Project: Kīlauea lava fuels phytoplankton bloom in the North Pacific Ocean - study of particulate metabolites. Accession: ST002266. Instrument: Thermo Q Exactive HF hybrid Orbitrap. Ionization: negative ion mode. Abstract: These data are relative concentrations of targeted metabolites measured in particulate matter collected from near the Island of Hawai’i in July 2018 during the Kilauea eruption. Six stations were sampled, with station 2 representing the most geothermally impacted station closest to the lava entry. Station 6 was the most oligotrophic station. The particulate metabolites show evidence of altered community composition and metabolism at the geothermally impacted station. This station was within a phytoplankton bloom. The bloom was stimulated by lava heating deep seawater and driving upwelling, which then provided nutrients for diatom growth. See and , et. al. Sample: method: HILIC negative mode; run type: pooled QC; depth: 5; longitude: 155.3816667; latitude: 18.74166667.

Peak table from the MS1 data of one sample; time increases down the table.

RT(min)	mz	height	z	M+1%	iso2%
5.66	61.0090	1.2e5	-	-	-
5.66	256.0862	1.1e5	-	-	-
5.66	348.8699	9.3e4	-	-	-
5.66	129.0911	8.4e4	-	-	-
5.68	306.0582	9.1e4	-	-	-
5.69	135.0966	2.8e5	-	-	-
5.69	239.1130	6.9e4	-	-	-
5.69	171.0658	5.1e4	-	-	-
5.71	426.8395	8.2e4	-	-	-
5.73	390.1759	2.5e5	-	-	-
5.74	220.9979	1.7e5	-	-	-
5.76	180.0897	2.0e5	-	-	-
5.76	243.0622	1.3e5	-	-	-
5.77	156.9958	7.6e4	-	-	-
5.79	61.0094	1.2e5	-	-	-
5.80	141.0006	1.8e5	-	-	-
5.80	279.0392	1.4e5	-	-	-
5.80	233.1545	9.2e4	-	-	-
5.80	250.1451	9.0e4	-	-	-
5.80	138.0187	7.8e4	-	-	-
5.82	214.0802	3.1e5	-	-	-
5.82	265.1483	1.2e5	-	-	-
5.82	87.0076	7.2e4	-	-	-
5.84	227.7524	1.4e5	-	-	-
5.84	105.9349	1.1e5	-	-	-
5.84	222.9697	5.8e4	-	-	-
5.85	61.0032	1.9e5	-	-	-
5.85	212.8728	6.9e4	-	-	-
5.87	239.1401	3.3e5	-	-	-
5.87	126.9040	7.8e4	-	-	-
5.87	128.0342	5.0e4	-	-	-
5.90	258.1458	7.0e4	-	-	-
5.91	246.0576	5.3e4	-	-	-
5.93	238.1280	2.1e5	-	-	-
5.93	61.0102	1.4e5	-	-	-
5.94	233.9243	5.5e4	-	-	-
5.96	208.9343	2.4e5	-	-	-
5.98	61.0270	2.0e5	-	-	-
5.98	281.2490	8.6e4	-	-	-
5.98	112.9982	7.0e4	-	-	-
5.99	292.8919	2.2e5	-	-	-
5.99	238.1086	9.9e4	-	-	-
6.01	232.9247	3.3e5	-	-	-
6.01	310.9025	1.9e5	-	-	-
6.01	164.0346	1.5e5	-	-	-
6.01	286.9124	9.3e4	-	-	-
6.01	172.1212	8.3e4	-	-	-
6.02	109.0397	2.1e5	-	-	-
6.02	60.9740	1.1e5	-	-	-
6.02	72.9919	7.7e4	-	-	-
6.04	251.0787	1.2e5	-	-	-
6.04	194.9395	1.1e5	-	-	-
6.04	348.8699	6.2e4	-	-	-
6.07	164.0710	2.0e5	-	-	-
6.07	61.0359	1.1e5	-	-	-
6.07	239.1131	6.2e4	-	-	-
6.10	98.0236	7.8e4	-	-	-
6.10	112.9982	7.3e4	-	-	-
6.12	136.9360	5.8e4	-	-	-
6.13	77.9684	1.9e5	-	-	-
6.13	137.0265	9.2e4	-	-	-
6.13	206.0463	7.3e4	-	-	-
6.15	210.9316	1.2e5	-	-	-
6.16	60.9570	1.8e5	-	-	-
6.16	192.9110	6.8e4	-	-	-
6.18	411.0902	1.5e5	-	-	-
6.18	366.0356	1.2e5	-	-	-
6.18	325.1848	1.1e5	-	-	-
6.19	61.0170	2.3e5	-	-	-
6.19	61.0270	2.1e5	-	-	-
6.19	138.0187	8.1e4	-	-	-
6.21	426.8386	7.3e4	-	-	-
6.24	206.1629	7.5e4	-	-	-
6.26	268.9463	2.8e5	-	-	-
6.26	60.9668	1.8e5	-	-	-
6.27	61.0095	1.3e5	-	-	-
6.27	60.9767	1.0e5	-	-	-
6.27	294.1801	5.9e4	-	-	-
6.27	157.0502	5.5e4	-	-	-
6.35	60.9741	1.0e5	-	-	-
6.35	134.8937	5.4e4	-	-	-
6.37	61.0043	9.7e4	-	-	-
6.37	212.8726	6.7e4	-	-	-
6.37	238.8700	6.0e4	-	-	-
6.38	117.0911	8.6e4	-	-	-
6.38	75.9934	6.9e4	-	-	-
6.40	306.0691	1.7e5	-	-	-
6.40	137.9396	1.2e5	-	-	-
6.40	138.0188	7.7e4	-	-	-
6.40	250.1451	6.8e4	-	-	-
6.40	156.9957	6.7e4	-	-	-
6.41	132.0557	2.7e5	-	-	-
6.41	92.0242	2.5e5	-	-	-
6.41	60.9746	1.1e5	-	-	-
6.41	61.0103	9.0e4	-	-	-
6.43	280.2650	8.7e4	-	-	-
6.43	112.9981	5.3e4	-	-	-
6.44	61.0015	3.1e5	-	-	-
6.46	346.9239	1.9e5	-	-	-
6.46	165.0186	8.2e4	-	-	-
6.49	214.0807	2.7e5	-	-	-
6.49	121.0509	1.2e5	-	-	-
6.49	281.2490	7.0e4	-	-	-
6.51	96.9837	1.5e5	-	-	-
6.52	61.0368	8.1e4	-	-	-
6.54	148.0619	9.2e4	-	-	-
6.54	117.0183	6.9e4	-	-	-
6.55	137.0266	8.4e4	-	-	-
6.57	138.0187	5.4e4	-	-	-
6.61	377.1427	8.9e4	-	-	-
6.63	60.9798	9.6e4	-	-	-
6.63	237.8713	8.5e4	-	-	-
6.63	238.8699	8.2e4	-	-	-
6.63	238.1087	7.8e4	-	-	-
6.64	60.9565	1.9e5	-	-	-
6.64	60.9669	1.3e5	-	-	-
6.66	226.0832	9.8e4	-	-	-
6.66	338.9097	8.1e4	-	-	-
6.66	170.0816	7.6e4	-	-	-
6.66	75.9934	7.6e4	-	-	-
6.66	117.0397	5.9e4	-	-	-
6.69	206.0464	5.5e4	-	-	-
6.71	60.8693	2.5e5	-	-	-
6.71	192.9110	7.9e4	-	-	-
6.72	60.9743	1.0e5	-	-	-
6.72	226.1084	8.3e4	-	-	-
6.74	348.8698	1.1e5	-	-	-
6.74	261.1092	7.5e4	-	-	-
6.74	156.9957	6.9e4	-	-	-
6.75	140.9854	3.4e5	-	-	-
6.75	61.0170	1.2e5	-	-	-
6.75	169.0169	1.0e5	-	-	-
6.75	426.8391	9.5e4	-	-	-
6.75	63.9996	8.7e4	-	-	-
6.77	61.0101	8.8e4	-	-	-
6.77	157.0501	5.7e4	-	-	-
6.78	428.8371	7.6e4	-	-	-
6.78	194.9396	7.3e4	-	-	-
6.81	366.0357	8.6e4	-	-	-
6.83	98.0236	6.8e4	-	-	-
6.84	238.8701	6.6e4	-	-	-
6.86	239.1132	6.1e4	-	-	-
6.87	138.0188	6.4e4	-	-	-
6.89	338.9100	9.6e4	-	-	-
6.89	233.1545	7.5e4	-	-	-
6.89	117.0910	6.3e4	-	-	-
6.89	157.0501	6.3e4	-	-	-
6.90	238.1085	7.5e4	-	-	-
6.92	60.9669	1.3e5	-	-	-
6.92	150.9374	5.0e4	-	-	-
6.94	132.0557	9.2e4	-	-	-
6.95	117.0182	5.1e4	-	-	-
6.97	283.1304	2.5e5	-	-	-
6.98	61.0169	1.2e5	-	-	-
6.98	192.9109	6.9e4	-	-	-
7.00	256.0862	1.4e5	-	-	-
7.00	60.9739	8.8e4	-	-	-
7.00	137.0266	6.2e4	-	-	-
7.01	61.0101	1.0e5	-	-	-
7.03	130.0864	3.2e5	-	-	-
7.03	212.8727	6.2e4	-	-	-
7.03	136.9571	5.0e4	-	-	-
7.04	214.0805	2.8e5	-	-	-
7.04	156.9433	1.6e5	-	-	-
7.06	60.9777	8.3e4	-	-	-
7.07	155.9461	2.2e5	-	-	-
7.07	310.9026	1.6e5	-	-	-
7.07	313.9317	5.3e4	-	-	-
7.09	311.1692	1.1e5	-	-	-
7.09	233.9242	8.6e4	-	-	-
7.11	195.9054	2.2e5	-	-	-
7.11	292.8919	2.0e5	-	-	-
7.11	235.9537	1.9e5	-	-	-
7.11	240.8708	1.4e5	-	-	-
7.11	101.0233	1.0e5	-	-	-
7.11	156.0659	7.2e4	-	-	-
7.12	152.0015	8.0e4	-	-	-
7.12	91.0290	7.8e4	-	-	-
7.14	117.9276	2.3e5	-	-	-
7.14	61.0368	7.2e4	-	-	-
7.14	157.0499	6.6e4	-	-	-
7.15	60.8694	3.3e5	-	-	-
7.15	238.8700	8.8e4	-	-	-
7.15	242.1036	5.0e4	-	-	-
7.17	226.1085	5.4e4	-	-	-
7.18	173.9569	3.0e5	-	-	-
7.18	95.9750	6.9e4	-	-	-
7.20	60.8694	3.3e5	-	-	-
7.20	174.9541	2.2e5	-	-	-
7.20	210.9316	1.1e5	-	-	-
7.20	98.0236	1.0e5	-	-	-
7.20	211.2815	7.9e4	-	-	-
7.20	136.9359	7.7e4	-	-	-
7.20	366.0360	6.4e4	-	-	-
7.20	196.9030	5.8e4	-	-	-
7.21	60.9669	1.8e5	-	-	-
7.23	61.9982	1.0e5	-	-	-
7.23	152.9703	5.4e4	-	-	-
7.24	61.0170	1.4e5	-	-	-
7.24	212.9375	1.2e5	-	-	-
